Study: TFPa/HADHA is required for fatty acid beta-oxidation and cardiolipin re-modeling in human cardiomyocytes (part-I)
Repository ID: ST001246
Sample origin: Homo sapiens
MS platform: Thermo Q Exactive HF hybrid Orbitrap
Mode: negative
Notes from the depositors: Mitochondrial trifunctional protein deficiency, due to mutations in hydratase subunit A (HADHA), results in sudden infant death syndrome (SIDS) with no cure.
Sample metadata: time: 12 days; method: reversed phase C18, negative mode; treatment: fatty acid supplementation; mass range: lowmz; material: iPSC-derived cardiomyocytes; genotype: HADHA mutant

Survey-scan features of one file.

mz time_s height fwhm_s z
297.2435 589 2.3e5 8 -
223.9843 589 1.5e5 2 -
913.7070 589 1.4e5 2 -
112.9844 589 1.3e6 10 -
291.0439 589 1.5e5 3 -
933.7274 592 1.8e5 9 1
120.0555 592 3.9e5 60 -
212.9266 592 2.0e5 8 -
939.7238 592 1.9e5 5 -
211.2279 592 1.8e5 4 -
121.9428 593 2.3e5 4 -
299.0063 594 1.9e5 7 -
212.1336 594 6.2e5 3 -
114.9350 594 2.3e5 11 -
140.9850 594 1.5e5 2 -
116.9273 595 7.1e5 16 -
115.9194 596 1.2e6 2 -
141.0521 597 3.7e5 9 -
892.6814 597 2.1e5 3 -
212.1337 597 6.1e5 1 -
212.0522 597 1.7e5 4 -
212.1301 599 8.0e5 12 1
212.1007 599 1.5e5 6 -
212.0865 600 9.0e5 27 -
212.0651 600 8.3e5 21 -
212.0200 600 7.9e5 8 -
212.1272 600 3.8e5 3 -
141.0521 601 4.4e5 3 -
121.9428 601 2.8e5 4 -
352.9780 601 1.4e5 4 -
965.7375 601 1.7e5 5 -
991.7547 601 1.4e5 6 1
134.0460 602 2.3e5 46 -
208.3513 602 1.6e5 12 -
145.0506 602 1.4e5 8 -
966.7409 603 1.4e5 7 -
212.0183 604 8.1e5 30 -
201.0249 604 6.1e5 261 -
212.0900 604 4.3e5 64 -
115.9194 604 1.0e6 2 -
141.0521 604 3.8e5 3 -
212.0557 604 2.3e5 11 -
363.2574 604 2.2e5 11 -
158.9381 604 1.4e5 3 -
119.9458 604 7.6e5 12 -
102.9555 604 1.9e5 8 -
211.2287 604 1.6e5 5 -
329.1912 604 1.4e5 10 -
116.9197 605 1.8e5 8 -
118.9683 605 1.7e5 9 -
116.9712 606 4.6e5 43 -
831.6596 606 1.4e5 5 1
620.4651 607 1.5e5 7 1
269.2124 607 1.6e5 20 -
114.9350 607 2.0e5 10 -
849.6328 608 1.6e5 2 -
115.9195 609 1.3e6 8 -
121.9428 609 3.5e5 4 -
101.9796 609 1.4e5 3 -
116.9273 609 8.3e5 9 -
139.0059 609 7.2e5 65 -
243.9530 609 5.7e5 7 -
143.9903 609 4.1e5 28 -
164.0456 609 3.1e5 86 -
358.9948 609 3.0e5 9 -
144.0267 609 2.6e5 4 -
933.7276 609 2.5e5 10 -
157.9697 609 2.2e5 5 -
157.0509 609 2.2e5 5 -
303.2331 609 1.8e5 4 -
211.2263 609 1.6e5 2 -
117.0076 609 1.5e5 3 -
266.9631 609 1.4e5 2 -
223.9843 609 1.4e5 4 -
821.6432 609 1.4e5 2 -
777.5930 610 1.9e5 10 -
208.3521 610 1.6e5 16 -
967.7536 610 2.2e5 11 -
199.1698 610 1.6e5 5 -
166.9929 610 1.4e5 10 -
141.0521 611 6.5e5 13 -
316.9845 611 1.9e5 2 -
969.7563 611 1.9e5 2 -
159.9854 611 1.8e5 5 -
202.9868 611 1.3e6 200 -
212.9264 611 1.7e5 4 -
215.8977 611 1.5e5 23 -
212.1337 612 5.9e5 6 1
968.7567 612 1.9e5 8 -
117.0446 612 1.4e5 4 -
212.0590 612 4.2e5 54 -
211.2293 612 1.9e5 4 -
212.0844 613 8.6e5 46 -
109.0395 613 3.1e5 44 -
941.7387 614 4.4e5 9 1
915.7231 614 3.1e5 6 1
508.3765 614 2.0e5 10 -
473.2824 614 1.8e5 3 -
951.7676 614 1.6e5 4 1
145.0506 614 1.6e5 4 -
122.0348 614 1.9e5 25 -
172.9933 614 1.7e5 5 -
116.9196 614 1.5e5 19 -
115.9195 615 1.0e6 13 -
258.2518 615 1.9e5 10 -
391.2585 615 1.8e5 6 -
114.9350 616 2.2e5 3 -
259.1187 616 1.8e5 5 -
857.7402 616 1.6e5 4 -
118.0034 616 1.5e5 5 -
114.9349 617 1.8e5 2 -
212.1332 618 6.4e5 4 -
212.9243 618 1.4e5 5 -
253.2172 618 2.0e5 14 -
212.1303 619 8.2e5 10 -
212.0211 619 5.1e5 5 -
143.0702 619 1.5e5 3 -
360.1482 619 1.4e5 4 -
114.9349 619 2.0e5 2 -
145.0503 619 1.7e5 7 -
187.0968 619 1.5e5 2 -
279.2328 619 2.4e5 24 1
294.1794 619 2.1e5 11 -
157.0108 619 1.5e5 4 -
212.0155 620 6.4e5 3 -
141.0521 620 5.1e5 1 -
102.9556 620 2.6e5 19 -
891.7228 620 2.2e5 4 1
248.9603 620 2.2e5 8 -
469.2656 620 1.6e5 4 -
437.2393 620 1.5e5 12 -
337.2363 620 2.9e5 5 -
323.2203 620 2.6e5 4 -
212.0933 620 2.5e5 19 -
391.1978 620 1.8e5 8 -
241.1080 620 1.7e5 6 -
185.0462 620 1.5e5 13 -
331.1764 620 1.4e5 3 -
212.1277 621 4.7e5 4 -
379.1975 621 2.2e5 5 -
317.1605 621 1.8e5 3 -
273.9786 621 1.7e5 4 -
178.0613 621 1.4e5 3 -
186.0388 621 1.4e5 2 -
141.0521 621 6.4e5 8 -
351.2517 621 2.3e5 3 -
917.7383 621 2.2e5 7 1
453.2345 621 2.1e5 3 -
407.2834 621 2.0e5 3 -
256.9592 621 1.9e5 15 -
118.9683 621 1.8e5 4 -
185.0814 621 1.7e5 2 -
140.9850 621 1.6e5 3 -
416.2840 621 1.4e5 4 -
172.9571 622 1.8e5 7 -
199.1698 622 1.6e5 5 -
208.3502 622 1.5e5 14 -
212.1331 622 7.3e5 2 -
256.0830 623 1.6e5 10 -
339.1999 623 2.9e5 17 -
144.0267 623 2.6e5 2 -
211.2267 623 2.5e5 5 -
993.7705 623 2.1e5 6 1
159.9853 623 1.9e5 2 -
333.1553 623 1.6e5 5 -
144.0556 624 2.9e5 13 -
140.9855 624 1.6e5 6 -
187.0091 625 3.4e5 177 -
114.9350 625 2.1e5 2 -
508.3764 625 1.8e5 8 -
135.0347 625 1.7e5 35 -
378.1537 625 1.5e5 4 -
212.0858 626 8.8e5 69 -
129.0545 626 1.4e5 7 -
493.3601 627 1.6e5 5 -
363.2572 627 2.4e5 18 -
102.9307 627 1.7e5 6 -
705.5533 627 1.4e5 3 -
212.9265 629 2.1e5 5 -
215.8977 630 1.5e5 13 -
212.0967 630 1.4e5 2 -
831.6590 630 1.4e5 9 -
212.0156 630 7.4e5 6 -
212.0523 630 1.4e5 6 -
298.1300 631 4.4e5 42 -
619.4622 631 4.1e5 11 -
465.3259 631 3.0e5 30 1
892.6823 631 2.8e5 12 -
391.3187 631 2.4e5 4 -
933.7271 631 2.0e5 5 -
258.2518 631 2.0e5 18 -
311.2956 631 1.9e5 10 -
578.4172 631 1.8e5 10 -
945.7550 631 1.7e5 5 -
291.0439 631 1.7e5 3 -
403.3065 631 1.5e5 3 -
777.5931 631 1.5e5 4 -
1001.8079 631 1.4e5 2 -
969.7691 632 3.8e5 5 -
218.0060 632 1.9e5 30 -
971.7714 632 1.9e5 4 1
114.9350 632 2.2e5 10 -
139.0059 633 5.9e5 7 -
220.9598 633 3.3e5 14 -
121.9427 633 3.0e5 2 -
970.7729 633 2.5e5 5 -
156.0557 633 1.4e5 3 -
112.9844 634 1.4e6 1 -
211.2269 635 1.5e5 3 -
243.9530 636 3.6e5 6 -
121.9428 636 3.3e5 5 -
778.5958 636 1.4e5 3 -
220.0196 636 1.5e5 4 -
212.0590 637 3.9e5 15 -
160.9729 637 2.0e5 7 -
996.7888 637 1.7e5 4 -
212.0157 638 6.7e5 9 -
933.7277 638 2.3e5 6 1
297.2435 638 2.0e5 32 -
620.4645 638 1.7e5 10 -
473.2815 638 1.6e5 2 -
139.0059 639 6.5e5 12 -
943.7528 639 4.1e5 4 1
118.9683 639 1.6e5 3 -
449.2395 639 1.4e5 10 -
252.9473 639 1.4e5 3 -
129.9746 639 3.8e5 15 -
236.9712 639 3.7e5 188 -
330.9636 639 2.8e5 18 -
437.2393 639 2.0e5 3 -
407.2834 639 1.8e5 3 -
508.3764 639 1.7e5 9 -
995.7850 639 1.7e5 4 -
180.9721 639 1.6e5 2 -
352.9779 639 1.5e5 2 -
577.4149 640 3.8e5 62 1
953.7830 640 2.9e5 2 1
273.1345 640 2.2e5 3 -
303.2330 640 2.0e5 6 -
122.0347 640 1.8e5 10 -
469.2657 640 1.6e5 7 -
558.3290 640 1.5e5 4 -
375.2025 640 1.4e5 8 -
128.0341 640 1.4e5 5 -
379.1976 640 2.6e5 7 -
212.9277 640 1.5e5 6 -
209.0665 641 1.7e5 6 -
212.1289 641 7.4e5 5 -
212.0222 641 2.4e5 5 -
172.9571 642 2.9e5 6 -
349.2356 642 2.6e5 2 -
259.1188 642 1.8e5 7 -
246.0612 642 1.7e5 5 -
185.0813 642 1.7e5 8 -
305.1605 642 1.7e5 7 -
345.1375 642 1.6e5 4 -
347.1710 642 1.6e5 8 -
352.2128 642 1.5e5 9 -
111.0188 642 1.4e5 8 -
305.0231 642 1.4e5 3 -
323.2204 642 4.4e5 6 -
358.9947 642 3.8e5 9 -
255.0725 642 3.5e5 8 -
270.9749 642 3.5e5 56 -
245.0684 642 3.4e5 9 -
284.9906 642 3.0e5 26 -
155.0007 642 3.0e5 143 -
337.2361 642 3.0e5 7 -
383.1745 642 2.8e5 25 1
333.1554 642 2.6e5 5 -
185.0462 642 2.5e5 7 -
159.0658 642 2.2e5 36 -
186.0388 642 2.0e5 6 -
157.0108 642 1.9e5 5 -
453.2345 642 1.9e5 5 -
143.0702 642 1.8e5 3 -
1031.8308 642 1.8e5 2 -
363.2025 642 1.7e5 5 -
294.1794 642 1.7e5 14 -
203.0228 642 1.5e5 5 -
215.8999 642 1.4e5 8 -
464.3306 642 1.5e6 28 -
393.2951 642 9.2e5 82 -
234.9755 642 9.0e5 222 -
188.9710 642 8.5e5 73 -
166.0320 642 6.2e5 7 1
144.0556 642 2.7e5 54 -
241.1078 642 2.6e5 6 -
282.2520 642 2.6e5 16 -
256.0830 642 2.5e5 5 -
256.9592 642 2.3e5 9 -
166.9828 642 2.1e5 4 -
391.2582 642 2.0e5 8 -
317.1606 642 1.9e5 9 -
321.1554 642 1.7e5 7 -
917.7835 642 1.6e5 3 -
136.0505 642 1.4e5 3 -
300.1267 642 1.4e5 5 -
276.9917 643 9.0e5 11 1
262.9762 643 7.2e5 12 -
344.9790 643 4.8e5 14 -
929.7829 643 3.3e5 4 1
903.7673 643 3.0e5 4 1
351.2519 643 2.8e5 8 -
893.7380 643 2.6e5 6 1
341.1278 643 2.4e5 14 -
273.9788 643 2.4e5 4 -
391.1978 643 2.3e5 10 -
248.9603 643 2.0e5 10 -
299.0061 643 1.8e5 9 -
455.2504 643 1.7e5 6 -
407.1921 643 1.6e5 5 -
395.1920 643 1.5e5 7 -
361.1870 643 1.4e5 4 -
365.2673 643 2.5e5 9 -
140.9849 643 2.0e5 5 -
212.1004 644 1.5e5 4 -
171.0664 644 1.4e5 4 -
141.0521 645 5.2e5 18 -
919.7542 645 3.2e5 6 1
243.1235 645 1.6e5 7 -
212.1309 645 8.4e5 45 -
114.9350 646 2.0e5 12 -
119.9458 646 6.1e5 4 -
144.0267 646 1.8e5 5 -
109.0395 647 3.1e5 45 -
212.0557 647 2.2e5 3 -
578.4175 647 1.5e5 3 -
705.5539 647 1.7e5 5 -
115.9195 648 1.0e6 4 -
891.6800 648 3.3e5 9 -
934.7298 648 2.3e5 5 -
893.6818 648 1.6e5 6 -
146.0236 648 1.5e5 4 -
212.9261 648 2.5e5 5 -
211.2280 648 1.9e5 5 -
391.3186 648 1.7e5 5 -
212.0193 649 8.0e5 19 -
212.0933 649 2.7e5 7 -
945.7694 650 2.4e5 9 1
166.9929 651 1.8e5 2 -
215.8996 651 1.5e5 7 -
208.3501 651 1.5e5 6 -
118.0035 651 1.4e5 6 -
115.9195 653 1.1e6 5 -
973.7868 653 1.6e5 4 1
203.0228 653 1.4e5 2 -
212.1285 654 7.0e5 6 -
118.0398 654 4.0e5 90 -
106.0398 655 4.1e5 77 -
971.7849 655 2.6e5 8 1
473.2824 655 1.8e5 3 -
998.8042 655 1.8e5 2 1
185.9105 655 1.6e5 5 -
997.8011 655 1.4e5 3 -
212.0651 656 7.6e5 17 -
119.9458 656 7.5e5 8 -
157.9697 656 2.0e5 9 -
820.6436 656 1.8e5 12 -
578.4169 656 1.6e5 3 -
705.5539 656 1.4e5 8 -
212.0157 656 6.7e5 4 -
114.9350 657 2.0e5 10 -
212.0499 657 1.4e5 6 -
212.0974 657 1.5e5 6 -
212.0899 657 3.8e5 20 -
212.0556 657 2.2e5 6 -
285.2708 657 1.4e5 3 -
115.9195 658 1.4e6 6 -
212.1341 658 5.2e5 4 -
107.0238 658 1.9e5 7 -
220.0197 658 1.6e5 5 -
203.0227 658 1.5e5 3 -
158.9381 658 1.4e5 5 -
208.3531 659 1.4e5 6 -
672.4165 659 1.4e5 6 -
101.9325 660 7.9e5 5 -
345.1377 660 1.4e5 3 -
160.9729 660 2.8e5 10 -
150.0008 660 2.5e5 51 -
212.9267 660 2.1e5 2 -
620.4645 660 1.6e5 5 -
204.9399 660 1.5e5 3 -
473.2822 660 1.4e5 4 -
243.9530 660 5.7e5 8 -
132.0555 660 2.9e5 74 -
777.5932 660 2.0e5 7 -
211.2273 660 1.9e5 3 -
493.3591 660 1.8e5 7 -
241.1078 661 1.9e5 9 -
122.0347 661 1.8e5 6 -
116.9196 661 2.3e5 11 -
311.2955 661 1.4e5 10 -
208.3503 663 1.5e5 4 -
215.8994 663 1.5e5 4 -
114.9350 663 1.9e5 5 -
256.9592 663 1.6e5 7 -
508.3768 663 1.5e5 4 -
395.1921 663 1.4e5 7 -
119.9458 664 9.3e5 2 -
